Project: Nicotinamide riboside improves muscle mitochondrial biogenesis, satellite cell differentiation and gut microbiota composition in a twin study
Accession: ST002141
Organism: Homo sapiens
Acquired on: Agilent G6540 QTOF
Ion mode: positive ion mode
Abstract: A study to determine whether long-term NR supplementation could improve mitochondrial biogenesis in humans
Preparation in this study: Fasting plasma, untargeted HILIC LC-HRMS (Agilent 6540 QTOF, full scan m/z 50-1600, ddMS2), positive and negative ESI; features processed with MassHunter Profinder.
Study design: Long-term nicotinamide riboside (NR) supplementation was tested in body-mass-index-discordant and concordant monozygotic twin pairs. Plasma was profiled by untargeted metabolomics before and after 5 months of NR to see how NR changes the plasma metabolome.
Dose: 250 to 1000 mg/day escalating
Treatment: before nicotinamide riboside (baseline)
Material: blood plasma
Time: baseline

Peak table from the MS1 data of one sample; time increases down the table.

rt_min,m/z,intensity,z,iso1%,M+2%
3.95,333.299,7.2e2,-,-,-
3.95,528.435,5.5e2,-,-,-
3.95,257.222,5.4e2,-,-,-
3.95,352.323,5.1e2,-,-,-
3.95,251.184,4.5e2,-,-,-
3.95,157.170,4.2e2,-,-,-
3.95,665.462,4.1e2,-,-,-
3.95,243.135,3.9e2,-,-,-
3.96,308.294,1.5e3,-,-,-
3.96,571.460,9.1e2,-,-,-
3.96,243.288,9.0e2,-,-,-
3.96,234.222,6.7e2,-,-,-
3.96,290.283,5.9e2,-,-,-
3.96,688.519,5.5e2,-,-,-
3.96,217.119,5.1e2,-,-,-
3.96,200.128,4.5e2,-,-,-
3.96,280.242,4.3e2,-,-,-
3.96,344.226,4.2e2,-,-,-
3.97,391.285,1.5e3,-,-,-
3.97,336.316,8.7e2,-,-,-
3.97,322.285,7.3e2,-,-,-
3.97,565.567,7.2e2,-,-,-
3.97,122.060,6.0e2,-,-,-
3.97,131.162,5.0e2,-,-,-
3.98,227.174,1.4e3,-,-,-
3.98,157.134,6.6e2,-,-,-
3.98,440.385,5.1e2,-,-,-
3.98,422.306,4.2e2,-,-,-
3.98,141.066,4.2e2,-,-,-
3.99,382.380,7.5e2,-,-,-
3.99,181.133,5.9e2,-,-,-
3.99,174.123,4.9e2,-,-,-
4.00,663.454,1.8e3,-,-,-
4.00,707.490,8.3e2,-,-,-
4.00,251.187,6.1e2,-,-,-
4.00,159.112,4.7e2,-,-,-
4.01,316.321,7.3e2,-,-,-
4.01,319.284,6.8e2,-,-,-
4.01,244.263,4.0e2,-,-,-
4.02,237.233,6.1e2,-,-,-
4.02,381.340,5.9e2,-,-,-
4.03,213.196,6.6e2,-,-,-
4.03,378.327,6.4e2,-,-,-
4.05,199.181,4.1e2,-,-,-
4.05,157.169,4.0e2,-,-,-
4.06,192.138,2.1e3,-,-,-
4.06,273.122,6.2e2,-,-,-
4.06,261.180,5.7e2,-,-,-
4.06,185.165,4.9e2,-,-,-
4.06,496.343,4.7e2,-,-,-
4.07,257.147,1.5e3,-,-,-
4.07,301.251,6.4e2,-,-,-
4.07,139.050,4.7e2,-,-,-
4.08,628.499,6.6e2,-,-,-
4.08,300.200,5.5e2,-,-,-
4.08,193.141,5.3e2,-,-,-
4.09,146.113,5.4e2,-,-,-
4.09,155.117,4.0e2,-,-,-
4.10,84.080,1.4e3,-,-,-
4.10,174.124,1.2e3,-,-,-
4.11,395.357,1.4e3,-,-,-
4.11,391.341,5.8e2,-,-,-
4.12,308.292,1.2e3,-,-,-
4.13,337.140,7.3e2,-,-,-
4.13,347.314,5.5e2,-,-,-
4.13,680.512,4.7e2,-,-,-
4.13,262.251,4.3e2,-,-,-
4.13,114.065,4.2e2,-,-,-
4.14,196.144,5.0e2,-,-,-
4.15,143.117,1.2e3,-,-,-
4.15,242.222,8.4e2,-,-,-
4.15,146.093,6.3e2,-,-,-
4.15,425.366,6.1e2,-,-,-
4.15,497.420,5.8e2,-,-,-
4.15,171.150,5.3e2,-,-,-
4.15,659.513,4.8e2,-,-,-
4.15,688.522,4.5e2,-,-,-
4.16,239.151,9.2e2,-,-,-
4.16,152.070,9.0e2,-,-,-
4.16,498.400,4.3e2,-,-,-
4.16,392.289,4.1e2,-,-,-
4.17,175.071,1.7e3,-,-,-
4.17,251.185,6.3e2,-,-,-
4.17,351.328,5.5e2,-,-,-
4.17,272.232,4.4e2,-,-,-
4.17,325.202,3.9e2,-,-,-
4.17,422.347,3.9e2,-,-,-
4.18,129.102,1.1e3,-,-,-
4.18,923.011,7.1e2,-,-,-
4.18,59.060,6.5e2,-,-,-
4.18,363.310,5.9e2,-,-,-
4.18,127.086,4.8e2,-,-,-
4.18,309.228,4.4e2,-,-,-
4.18,62.059,4.3e2,-,-,-
4.18,153.138,3.9e2,-,-,-
4.19,228.196,2.2e3,1,26,-
4.19,339.345,1.5e3,-,-,-
4.19,724.505,5.1e2,-,-,-
4.19,358.090,5.1e2,-,-,-
4.19,153.101,4.4e2,-,-,-
4.20,122.054,7.7e2,-,-,-
4.20,175.106,6.7e2,-,-,-
4.20,195.150,4.7e2,-,-,-
4.20,378.323,4.6e2,-,-,-
4.21,212.144,1.1e3,-,-,-
4.22,84.081,2.1e3,-,-,-
4.22,537.535,1.0e3,-,-,-
4.22,244.191,9.8e2,-,-,-
4.22,226.181,8.1e2,-,-,-
4.22,210.051,7.8e2,-,-,-
4.22,375.098,7.4e2,-,-,-
4.22,521.068,6.8e2,-,-,-
4.22,170.127,6.2e2,-,-,-
4.22,537.044,5.4e2,-,-,-
4.22,385.350,4.8e2,-,-,-
4.22,557.442,4.3e2,-,-,-
4.23,131.049,2.0e3,-,-,-
4.23,149.060,1.9e3,-,-,-
4.23,301.074,1.4e3,-,-,-
4.23,679.511,1.1e3,-,-,-
4.23,336.318,8.3e2,-,-,-
4.23,103.054,8.1e2,-,-,-
4.23,210.161,7.9e2,-,-,-
4.23,303.070,4.1e2,-,-,-
4.24,246.109,1.1e3,-,-,-
4.24,258.108,1.1e3,-,-,-
4.24,312.155,9.0e2,-,-,-
4.24,828.532,7.0e2,1,79,-
4.24,126.065,5.9e2,-,-,-
4.24,364.144,5.8e2,-,-,-
4.24,496.337,5.3e2,-,-,-
4.24,197.130,4.4e2,-,-,-
4.24,458.182,4.0e2,-,-,-
4.24,262.253,3.9e2,-,-,-
4.25,111.091,6.5e2,-,-,-
4.25,378.327,4.9e2,-,-,-
4.26,312.228,7.1e2,-,-,-
4.26,402.098,4.8e2,-,-,-
4.26,430.162,4.1e2,-,-,-
4.27,193.144,6.7e2,-,-,-
4.27,114.091,3.9e2,-,-,-
4.28,105.954,9.8e2,-,-,-
4.28,469.393,7.6e2,-,-,-
4.28,391.345,5.1e2,-,-,-
4.28,155.117,4.3e2,-,-,-
4.29,156.113,8.0e2,-,-,-
4.30,428.338,8.6e2,1,42,-
4.30,257.222,6.6e2,-,-,-
4.30,392.287,5.7e2,-,-,-
4.30,483.177,5.1e2,-,-,-
4.30,266.103,5.1e2,-,-,-
4.30,146.116,4.6e2,-,-,-
4.30,222.111,4.5e2,-,-,-
4.32,794.547,8.8e2,1,79,-
4.32,394.165,6.9e2,-,-,-
4.32,172.097,6.8e2,-,-,-
4.32,447.203,6.1e2,-,-,-
4.32,338.143,4.7e2,-,-,-
4.33,337.145,1.8e3,-,-,-
4.33,409.374,6.0e2,-,-,-
4.33,173.093,5.8e2,-,-,-
4.33,538.539,5.0e2,-,-,-
4.33,256.174,4.7e2,-,-,-
4.33,308.116,4.1e2,-,-,-
4.33,122.094,4.0e2,-,-,-
4.33,435.179,3.9e2,-,-,-
4.34,408.180,9.7e2,-,-,-
4.34,281.112,8.0e2,-,-,-
4.34,469.437,7.1e2,-,-,-
4.34,440.382,4.4e2,-,-,-
4.34,376.098,4.2e2,-,-,-
4.35,151.096,2.3e3,-,-,-
4.35,249.062,1.6e3,-,-,-
4.35,265.036,8.5e2,-,-,-
4.35,446.133,7.5e2,1,41,-
4.35,224.131,7.0e2,-,-,-
4.35,196.023,6.3e2,-,-,-
4.35,520.059,5.8e2,-,-,-
4.35,598.253,4.2e2,-,-,-
4.36,118.065,2.2e3,-,-,-
4.36,409.186,2.1e3,-,-,-
4.36,130.065,1.6e3,-,-,-
4.36,227.080,1.3e3,-,-,-
4.36,142.065,1.3e3,-,-,-
4.36,170.060,1.2e3,-,-,-
4.36,249.136,1.2e3,-,-,-
4.36,117.058,1.2e3,-,-,-
4.36,375.099,1.1e3,-,-,-
4.36,115.055,9.9e2,-,-,-
4.36,541.231,6.0e2,-,-,-
4.36,867.544,4.8e2,-,-,-
4.36,128.080,3.8e2,-,-,-
4.37,432.121,7.6e2,-,-,-
4.37,136.075,6.7e2,-,-,-
4.37,428.382,6.6e2,-,-,-
4.37,142.097,6.6e2,-,-,-
4.37,402.096,6.2e2,-,-,-
4.37,247.048,6.1e2,-,-,-
4.37,218.092,5.2e2,-,-,-
4.37,334.137,5.2e2,-,-,-
